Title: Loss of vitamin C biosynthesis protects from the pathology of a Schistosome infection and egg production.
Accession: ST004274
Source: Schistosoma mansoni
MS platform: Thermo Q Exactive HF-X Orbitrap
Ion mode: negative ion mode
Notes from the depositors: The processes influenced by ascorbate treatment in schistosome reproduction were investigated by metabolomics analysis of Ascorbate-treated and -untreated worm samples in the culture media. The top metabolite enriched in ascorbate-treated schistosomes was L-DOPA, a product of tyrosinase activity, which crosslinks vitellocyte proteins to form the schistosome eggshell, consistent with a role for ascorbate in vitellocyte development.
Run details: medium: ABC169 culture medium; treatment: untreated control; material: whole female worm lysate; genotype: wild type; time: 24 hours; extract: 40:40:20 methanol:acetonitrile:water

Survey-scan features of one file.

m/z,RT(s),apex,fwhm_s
114.959,148,1.5e6,10
326.188,148,1.3e6,53
116.958,148,6.8e5,18
127.042,148,5.3e5,17
122.025,148,5.1e5,11
345.282,148,2.9e5,26
259.120,148,2.7e5,18
189.945,148,2.4e5,9
764.524,148,2.0e5,25
155.037,148,1.7e5,7
91.055,148,1.6e5,6
723.516,148,1.6e5,18
270.252,148,1.5e5,10
151.076,148,1.4e5,12
77.888,148,1.2e5,12
141.924,149,7.2e5,16
156.005,149,3.3e5,37
310.174,150,2.5e5,18
191.108,150,2.4e5,19
165.056,150,2.1e5,17
154.063,150,1.6e5,8
120.035,152,7.4e5,58
129.019,152,4.2e5,58
225.976,152,2.6e5,6
114.943,152,2.3e5,24
121.033,152,1.8e5,15
445.187,152,1.5e5,12
116.930,153,1.4e6,5
317.250,153,7.0e5,48
242.966,153,4.4e5,22
459.327,153,2.9e5,28
148.950,153,2.6e5,29
151.051,153,2.4e5,20
212.075,153,2.3e5,14
411.323,153,2.2e5,9
211.096,153,2.0e5,9
177.096,153,1.6e5,37
83.050,154,1.9e6,23
273.127,154,1.5e6,20
79.957,154,1.2e6,19
